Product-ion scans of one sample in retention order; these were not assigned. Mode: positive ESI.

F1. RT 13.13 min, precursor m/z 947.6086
480.308 100
327.289 88
468.308 79
339.289 67
947.607 32
216.063 9
308.294 5
155.010 5
296.294 4
462.298 4
450.297 4
407.256 3
419.256 3
265.253 2

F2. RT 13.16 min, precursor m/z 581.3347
452.277 100
311.258 57
130.065 13

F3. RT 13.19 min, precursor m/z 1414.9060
468.308 100
480.308 58
1414.906 26
947.606 15
935.606 8
450.299 8
327.290 6
339.289 3

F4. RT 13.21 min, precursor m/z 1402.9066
468.309 100
935.608 28
327.290 17
1402.908 14
450.298 12

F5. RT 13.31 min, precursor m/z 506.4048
104.107 100
506.405 39
132.102 18
73.028 3

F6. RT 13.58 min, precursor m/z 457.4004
457.399 100
116.071 54
70.065 19
112.076 7
83.086 5

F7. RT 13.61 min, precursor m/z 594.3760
186.149 100
594.375 45
311.259 15
112.112 14
83.085 5

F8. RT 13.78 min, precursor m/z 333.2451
301.219 100
83.085 14
97.101 13
121.101 4

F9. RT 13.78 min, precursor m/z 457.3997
457.399 100
116.070 47
70.065 12
112.076 8
88.076 5

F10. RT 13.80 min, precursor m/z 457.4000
457.400 100
116.071 50
70.065 16
112.076 8
88.075 4

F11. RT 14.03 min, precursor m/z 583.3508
454.293 100
313.274 74
130.065 15
436.283 13
173.072 4

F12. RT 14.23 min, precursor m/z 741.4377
259.173 100
569.423 35
741.437 11
231.178 7
95.086 4
277.183 2

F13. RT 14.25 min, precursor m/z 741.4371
259.173 100
569.422 38
741.437 11
231.178 8
97.101 4
83.085 3
109.101 3

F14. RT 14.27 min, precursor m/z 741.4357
259.173 100
569.424 38
741.438 11
231.179 6
95.086 4
109.102 3
277.182 2
83.086 2

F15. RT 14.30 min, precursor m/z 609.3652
480.308 100
339.290 55
462.296 10
130.065 10
95.086 4
173.071 4
81.069 2

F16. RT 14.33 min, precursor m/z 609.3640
480.308 100
339.289 53
130.065 10
172.134 4
95.086 4
216.063 2
81.069 2

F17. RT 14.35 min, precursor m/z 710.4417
259.172 100
710.440 33
569.422 12
231.178 7
95.086 4
97.101 4
287.204 3
277.183 3
109.101 2
175.149 2

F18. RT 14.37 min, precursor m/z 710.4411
259.172 100
710.440 33
569.421 13
231.178 7
361.234 5
287.203 4
95.085 3
83.085 3

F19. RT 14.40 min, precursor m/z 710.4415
259.173 100
710.440 35
569.423 13
361.235 10
287.204 5
231.178 5
369.243 4
95.085 3
97.101 3
109.101 2

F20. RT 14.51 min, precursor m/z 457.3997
457.399 100
116.071 44
70.065 14
112.075 6
74.024 5

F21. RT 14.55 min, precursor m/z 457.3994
457.400 100
116.071 49
70.065 18
112.076 6
88.075 4

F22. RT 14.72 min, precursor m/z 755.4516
273.189 100
583.438 37
289.217 12
755.452 11
245.194 7
97.101 4
307.228 4
121.102 2
259.173 2

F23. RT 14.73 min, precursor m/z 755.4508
273.188 100
583.439 26
289.216 11
755.451 9
245.194 7
83.085 4
97.101 4
307.227 4
109.101 4
95.086 4
259.173 3
121.101 2
111.117 2

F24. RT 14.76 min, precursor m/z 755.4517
273.188 100
583.438 26
289.216 11
755.452 9
245.194 7
259.173 6
97.101 4
83.085 3
307.226 3
109.101 3
95.085 3
121.101 2

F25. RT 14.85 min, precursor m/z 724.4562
273.189 100
724.457 34
583.438 13
245.194 6
287.205 4
95.085 3
121.102 2

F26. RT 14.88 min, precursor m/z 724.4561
273.188 100
724.457 34
583.439 12
245.194 7
287.204 5
97.101 3
109.102 3
95.085 3
291.200 3

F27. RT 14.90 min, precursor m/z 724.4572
273.188 100
724.457 36
583.438 14
259.173 7
287.205 7
245.194 6
95.085 3
97.101 3
109.101 3
83.085 3
111.117 2
291.199 2

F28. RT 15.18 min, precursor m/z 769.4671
287.204 100
597.454 36
769.467 12
259.209 6
97.101 3
83.086 3
95.085 2
121.101 2
273.188 2

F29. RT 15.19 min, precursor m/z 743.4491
259.173 100
571.438 38
743.451 18
273.189 8
95.086 6
121.102 3

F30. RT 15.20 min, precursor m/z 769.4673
287.204 100
597.454 25
288.208 17
769.468 9
259.209 7
83.085 3
97.101 3
273.189 3
95.086 2
121.102 2

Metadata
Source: Vibrio
Instrument: impact II
Medium: agar
Extract: Lyophilized
Strain: Ps1-H3
Dataset: Bacterial Isolates from Scleractinia Coral
